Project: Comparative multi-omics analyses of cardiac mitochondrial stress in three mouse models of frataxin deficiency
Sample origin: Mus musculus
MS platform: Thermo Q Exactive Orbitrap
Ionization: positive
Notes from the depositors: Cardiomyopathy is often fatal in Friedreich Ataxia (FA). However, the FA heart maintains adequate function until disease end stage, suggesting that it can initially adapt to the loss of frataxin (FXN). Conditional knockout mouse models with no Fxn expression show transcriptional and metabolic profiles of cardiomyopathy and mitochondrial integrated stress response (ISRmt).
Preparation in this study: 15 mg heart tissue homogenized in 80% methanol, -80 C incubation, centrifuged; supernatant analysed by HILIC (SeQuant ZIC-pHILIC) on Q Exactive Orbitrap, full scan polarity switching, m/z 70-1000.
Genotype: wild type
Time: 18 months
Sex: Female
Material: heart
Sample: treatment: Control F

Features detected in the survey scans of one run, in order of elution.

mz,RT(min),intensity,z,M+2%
566.287,2.32,6.5e4,-,-
207.124,2.32,6.5e4,-,-
842.496,2.32,6.2e4,-,-
537.231,2.32,5.2e4,-,-
416.285,2.34,4.4e5,1,-
371.228,2.34,3.7e5,1,-
409.184,2.34,2.4e5,-,-
500.307,2.34,2.4e5,1,-
411.222,2.34,1.8e5,-,-
496.340,2.34,1.7e5,1,-
135.102,2.34,1.4e5,-,-
223.154,2.34,1.3e5,-,-
455.248,2.34,8.9e4,-,-
290.142,2.34,8.1e4,-,-
192.138,2.34,6.6e4,-,-
754.443,2.34,4.9e4,-,-
230.248,2.34,4.6e4,-,-
176.107,2.36,3.7e5,-,-
456.280,2.36,2.8e5,1,-
365.157,2.36,2.2e5,-,-
433.205,2.36,1.8e5,-,-
352.233,2.36,1.4e5,-,-
267.180,2.36,8.7e4,-,-
156.102,2.36,6.1e4,-,-
214.144,2.36,6.0e4,-,-
172.133,2.36,5.8e4,-,-
166.123,2.36,5.6e4,-,-
156.138,2.39,3.5e5,-,-
253.165,2.39,1.1e5,-,-
204.160,2.39,7.1e4,-,-
208.133,2.39,6.3e4,-,-
506.318,2.39,5.9e4,-,-
289.162,2.39,4.4e4,-,-
100.112,2.41,2.1e5,-,-
178.123,2.41,1.8e5,-,-
270.191,2.41,9.1e4,-,-
368.280,2.41,7.7e4,-,-
148.112,2.41,4.4e4,-,-
666.391,2.41,4.1e4,-,-
370.295,2.41,3.9e4,-,-
367.196,2.43,1.9e5,1,-
207.149,2.45,4.7e5,-,-
384.223,2.45,3.9e5,1,-
232.154,2.45,9.8e4,-,-
344.039,2.45,9.1e4,-,-
262.111,2.45,3.7e4,-,-
187.144,2.47,3.2e5,-,-
412.254,2.47,1.9e5,1,-
244.191,2.47,3.9e4,-,-
224.186,2.47,3.9e4,-,-
244.154,2.47,3.8e4,-,-
125.060,2.47,3.6e4,-,-
209.138,2.49,2.1e5,-,-
199.144,2.49,1.5e5,-,-
321.131,2.49,1.4e5,-,-
462.291,2.49,1.1e5,-,-
179.128,2.49,9.4e4,-,-
389.178,2.49,9.3e4,-,-
200.128,2.49,8.0e4,-,-
254.196,2.49,7.2e4,-,-
199.108,2.49,5.5e4,-,-
196.154,2.49,4.8e4,-,-
101.060,2.49,4.3e4,-,-
126.091,2.49,4.3e4,-,-
231.120,2.49,4.1e4,-,-
418.265,2.51,2.0e5,1,-
152.107,2.51,7.0e4,-,-
338.217,2.51,5.5e4,-,-
348.326,2.51,4.6e4,-,-
196.097,2.51,3.8e4,-,-
323.170,2.53,1.5e5,-,-
344.279,2.53,1.5e5,-,-
423.220,2.53,5.4e4,-,-
148.075,2.53,5.2e4,-,-
578.338,2.53,3.7e4,-,-
226.165,2.53,3.7e4,-,-
622.364,2.53,3.6e4,-,-
186.113,2.56,1.6e5,-,-
368.228,2.56,1.2e5,-,-
340.197,2.56,1.0e5,-,-
343.267,2.56,7.6e4,-,-
345.152,2.56,6.7e4,-,-
146.096,2.56,5.9e4,-,-
297.202,2.56,5.1e4,-,-
164.107,2.58,2.1e5,-,-
277.105,2.58,1.8e5,-,-
148.993,2.58,1.0e5,-,-
190.144,2.58,9.7e4,-,-
320.295,2.58,5.9e4,-,-
238.165,2.58,5.8e4,-,-
214.984,2.58,4.2e4,-,-
196.993,2.58,4.1e4,-,-
250.111,2.58,3.7e4,-,-
160.097,2.60,3.7e5,-,-
129.102,2.60,2.7e5,-,-
379.194,2.60,1.2e5,-,-
173.129,2.60,7.8e4,-,-
234.170,2.60,6.4e4,-,-
272.132,2.60,6.2e4,-,-
260.095,2.60,5.8e4,-,-
153.139,2.60,4.7e4,-,-
389.250,2.60,4.0e4,-,-
342.264,2.62,3.5e5,-,-
374.238,2.62,2.7e5,1,-
174.149,2.62,2.1e5,-,-
357.212,2.62,7.7e4,-,-
264.144,2.62,5.0e4,-,-
402.270,2.62,5.0e4,-,-
534.313,2.62,3.8e4,-,-
294.191,2.64,2.4e5,1,-
340.248,2.64,1.7e5,1,-
234.206,2.64,8.7e4,-,-
96.064,2.64,5.4e4,-,-
233.128,2.64,5.1e4,-,-
230.102,2.64,4.0e4,-,-
180.102,2.66,1.1e5,-,-
230.085,2.66,5.9e4,-,-
192.102,2.66,3.9e4,-,-
157.084,2.66,3.9e4,-,-
218.212,2.68,2.9e5,-,-
122.060,2.68,4.5e4,-,-
133.086,2.71,8.0e4,-,-
279.144,2.71,6.4e4,-,-
253.175,2.71,5.2e4,-,-
185.129,2.71,4.1e4,-,-
490.286,2.71,3.7e4,-,-
124.076,2.73,3.2e5,-,-
335.168,2.73,2.7e5,1,-
186.995,2.73,2.0e5,-,-
268.998,2.73,1.9e5,-,-
330.212,2.73,1.8e5,-,-
233.079,2.73,1.7e5,-,-
313.186,2.73,1.6e5,-,-
174.113,2.73,9.9e4,-,-
177.112,2.73,7.6e4,-,-
284.972,2.73,5.0e4,-,-
351.002,2.73,5.0e4,-,-
268.212,2.73,5.0e4,-,-
299.183,2.73,4.6e4,-,-
89.060,2.73,4.5e4,-,-
274.012,2.73,4.5e4,-,-
206.102,2.75,2.0e5,-,-
232.986,2.75,8.7e4,-,-
358.243,2.75,8.0e4,-,-
141.102,2.75,6.9e4,-,-
500.307,2.75,5.5e4,-,-
219.215,2.75,3.9e4,-,-
178.090,2.77,1.8e5,-,-
204.106,2.77,8.4e4,-,-
324.202,2.77,5.2e4,-,-
172.097,2.79,2.6e5,-,-
232.044,2.79,1.3e5,-,-
216.160,2.79,4.3e4,-,-
209.139,2.79,3.6e4,-,-
240.074,2.81,1.5e5,-,-
384.274,2.81,1.3e5,1,-
216.123,2.81,1.1e5,-,-
254.115,2.81,7.8e4,-,-
171.077,2.81,6.8e4,-,-
182.093,2.81,6.4e4,-,-
292.263,2.81,6.0e4,-,-
244.035,2.81,5.8e4,-,-
208.101,2.81,5.1e4,-,-
255.119,2.81,4.8e4,-,-
338.217,2.81,4.7e4,-,-
336.311,2.81,3.6e4,-,-
314.232,2.83,4.0e5,1,-
386.290,2.83,1.2e5,1,-
204.123,2.83,9.6e4,-,-
262.111,2.83,4.7e4,-,-
194.997,2.83,4.2e4,-,-
211.111,2.86,1.1e5,-,-
189.073,2.86,1.1e5,-,-
179.118,2.86,1.1e5,-,-
183.149,2.86,6.5e4,-,-
206.139,2.86,6.4e4,-,-
280.175,2.86,6.3e4,-,-
168.113,2.86,5.1e4,-,-
359.135,2.86,5.0e4,-,-
140.071,2.86,4.5e4,-,-
167.118,2.86,3.5e4,-,-
291.141,2.88,2.9e5,-,-
238.111,2.88,2.5e5,-,-
302.233,2.88,1.7e5,-,-
132.011,2.88,8.9e4,-,-
456.280,2.88,4.9e4,-,-
461.236,2.88,4.4e4,-,-
269.159,2.90,2.1e5,-,-
384.223,2.90,8.6e4,-,-
316.197,2.90,4.0e4,-,-
218.102,2.92,5.1e5,1,-
200.092,2.92,1.9e5,-,-
286.186,2.92,1.4e5,-,-
314.218,2.92,1.2e5,-,-
227.175,2.92,7.8e4,-,-
210.113,2.92,6.7e4,-,-
310.186,2.92,4.4e4,-,-
226.180,2.94,4.3e5,-,-
130.086,2.94,3.1e5,-,-
192.087,2.94,2.8e5,-,-
300.217,2.94,1.6e5,-,-
266.173,2.94,1.5e5,-,-
143.082,2.94,1.5e5,-,-
312.217,2.94,9.9e4,-,-
332.072,2.94,9.7e4,-,-
252.159,2.94,9.5e4,-,-
143.118,2.94,6.4e4,-,-
232.097,2.94,5.9e4,-,-
263.124,2.94,5.6e4,-,-
525.307,2.94,5.4e4,-,-
503.294,2.94,4.7e4,-,-
402.233,2.94,4.7e4,-,-
259.152,2.94,4.4e4,-,-
252.144,2.94,4.2e4,-,-
303.237,2.94,4.1e4,-,-
83.057,2.94,3.9e4,-,-
180.066,2.94,3.8e4,-,-
547.321,2.94,3.6e4,-,-
376.223,2.94,3.6e4,-,-
161.092,2.96,5.2e5,-,-
196.154,2.96,3.7e5,-,-
356.243,2.96,2.3e5,-,-
533.326,2.96,2.1e5,1,-
298.201,2.96,2.0e5,-,-
192.123,2.96,1.9e5,-,-
300.202,2.96,1.9e5,-,-
340.197,2.96,1.8e5,-,-
190.180,2.96,1.7e5,-,-
196.097,2.96,1.3e5,-,-
342.239,2.96,1.3e5,-,-
111.092,2.96,1.1e5,-,-
169.134,2.96,1.0e5,-,-
164.074,2.96,1.0e5,-,-
578.339,2.96,9.8e4,-,-
310.200,2.96,8.8e4,-,-
291.155,2.96,8.7e4,-,-
90.057,2.96,8.6e4,-,-
400.269,2.96,7.0e4,-,-
346.259,2.96,6.7e4,-,-
203.103,2.96,6.6e4,-,-
236.149,2.96,6.5e4,-,-
127.050,2.96,6.0e4,-,-
89.060,2.96,5.9e4,-,-
481.281,2.96,5.7e4,-,-
407.189,2.96,5.6e4,-,-
618.333,2.96,5.2e4,-,-
222.149,2.96,5.0e4,-,-
298.186,2.96,4.8e4,-,-
91.052,2.96,4.8e4,-,-
183.075,2.96,4.5e4,-,-
229.143,2.96,4.4e4,-,-
480.278,2.96,3.7e4,-,-
490.286,2.98,1.5e5,-,-
265.139,2.98,1.4e5,-,-
534.312,2.98,1.4e5,-,-
402.285,2.98,9.2e4,-,-
248.164,2.98,6.8e4,-,-
239.139,2.98,6.6e4,-,-
574.308,2.98,6.5e4,-,-
328.212,2.98,6.3e4,-,-
284.186,2.98,6.1e4,-,-
202.107,2.98,5.9e4,-,-
267.127,2.98,4.8e4,-,-
183.113,2.98,4.7e4,-,-
404.301,2.98,4.4e4,-,-
516.301,2.98,4.3e4,-,-
256.154,2.98,4.1e4,-,-
104.107,3.01,3.8e5,-,-
126.022,3.01,2.1e5,-,-
155.118,3.01,1.4e5,-,-
132.077,3.01,1.4e5,-,-
225.133,3.01,6.2e4,-,-
323.225,3.01,4.6e4,-,-
148.061,3.01,4.3e4,-,-
264.098,3.01,4.2e4,-,-
212.165,3.01,3.7e4,-,-
168.077,3.03,8.4e4,-,-
230.175,3.03,5.9e4,-,-
348.070,3.05,3.9e4,-,-
136.048,3.07,5.4e4,-,-
162.113,3.09,3.9e5,1,-
296.170,3.09,6.1e4,-,-
374.254,3.09,4.7e4,-,-
157.097,3.11,4.6e4,-,-
234.149,3.11,3.9e4,-,-
176.139,3.16,9.5e4,-,-
128.954,3.16,7.8e4,-,-
272.186,3.16,6.3e4,-,-
446.260,3.18,7.0e4,-,-
157.108,3.18,3.6e4,-,-
75.100,3.18,3.6e4,-,-
190.107,3.22,1.4e5,-,-
159.100,3.24,3.8e4,-,-
123.048,3.26,5.1e4,-,-
229.155,3.26,4.3e4,-,-
140.143,3.26,4.0e4,-,-
146.060,3.29,3.9e4,-,-
256.175,3.29,3.6e4,-,-
211.119,3.31,5.4e4,-,-
382.015,3.33,6.4e4,-,-
282.168,3.33,3.7e4,-,-
192.102,3.33,3.5e4,-,-
318.227,3.35,3.9e4,-,-
123.059,3.37,1.6e5,-,-
360.033,3.37,1.2e5,1,-
339.055,3.39,1.4e5,-,-
123.061,3.39,7.4e4,-,-
198.011,3.39,6.4e4,-,-
79.041,3.39,4.2e4,-,-
123.051,3.41,1.8e5,-,-
196.993,3.41,5.3e4,-,-
204.087,3.41,4.5e4,-,-
612.183,3.41,3.8e4,-,-
340.047,3.44,8.0e4,-,-
163.050,3.44,5.4e4,-,-
147.055,3.44,5.1e4,-,-
260.171,3.44,4.1e4,-,-
316.212,3.44,4.0e4,-,-
123.092,3.44,3.7e4,-,-
164.082,3.50,2.3e5,-,-
124.052,3.50,1.8e5,-,-
119.060,3.50,1.3e5,-,-
156.077,3.50,3.7e4,-,-
177.095,3.52,5.1e4,-,-
153.102,3.52,4.1e4,-,-
104.992,3.56,2.5e5,-,-
220.064,3.56,1.3e5,-,-
146.087,3.56,1.2e5,1,83
146.086,3.56,1.1e5,-,-
315.178,3.56,9.5e4,-,-
217.106,3.56,5.2e4,-,-
146.089,3.56,4.1e4,-,-
140.071,3.56,3.9e4,-,-
112.087,3.56,3.7e4,-,-
98.060,3.56,3.7e4,-,-
192.175,3.56,3.7e4,-,-
259.152,3.56,3.6e4,-,-
172.040,3.58,2.5e5,-,-
268.998,3.58,2.3e5,-,-
154.050,3.58,1.9e5,-,-
550.629,3.58,7.0e4,-,-
351.001,3.58,5.9e4,-,-
299.141,3.58,5.9e4,-,-
271.152,3.58,5.9e4,-,-
284.972,3.58,5.8e4,-,-
299.183,3.58,5.0e4,-,-
168.102,3.58,4.5e4,-,-
393.298,3.58,3.7e4,-,-
260.200,3.58,3.6e4,-,-
136.039,3.61,5.3e4,-,-
195.117,3.61,5.1e4,-,-
150.058,3.63,3.4e5,-,-
202.180,3.63,2.0e5,-,-
177.066,3.63,1.7e5,-,-
123.052,3.63,1.4e5,-,-
170.092,3.63,4.6e4,-,-
303.118,3.63,3.5e4,-,-
104.016,3.65,5.0e4,-,-
206.085,3.67,4.3e4,-,-
265.079,3.67,3.9e4,-,-
175.048,3.69,1.2e5,-,-
323.038,3.69,4.9e4,-,-
96.044,3.71,4.3e5,1,-
222.097,3.71,8.8e4,-,-
154.086,3.71,6.4e4,-,-
133.076,3.73,4.0e4,-,-
328.223,3.78,4.9e4,-,-
252.144,3.80,4.7e4,-,-
148.097,3.82,3.6e5,1,63
167.093,3.82,1.4e5,-,-
154.098,3.82,1.4e5,-,-
192.123,3.82,6.5e4,-,-
122.547,3.82,5.6e4,-,-
208.118,3.84,1.7e5,-,-
126.128,3.86,1.1e5,-,-
402.233,3.86,9.8e4,1,-
134.071,3.86,5.4e4,-,-
140.070,3.89,3.6e4,-,-
222.116,3.93,1.7e5,1,-
127.123,3.95,3.5e4,-,-
165.926,3.97,4.1e4,-,-
220.133,3.99,2.5e5,-,-
305.215,3.99,1.4e5,-,-
277.139,3.99,3.9e4,-,-
323.145,4.02,9.8e4,-,-
178.159,4.02,4.5e4,-,-
284.972,4.02,4.0e4,-,-
214.984,4.02,3.6e4,-,-
193.109,4.04,1.2e5,-,-
259.129,4.04,8.1e4,-,-
164.092,4.08,2.3e5,-,-
222.185,4.08,1.1e5,-,-
140.082,4.17,1.8e5,-,-
307.150,4.19,7.6e4,-,-
194.997,4.19,3.6e4,-,-
258.170,4.23,2.3e5,-,-
173.129,4.23,4.1e4,-,-
151.062,4.25,3.7e4,-,-
188.092,4.28,2.0e5,-,-
192.945,4.28,3.9e4,-,-
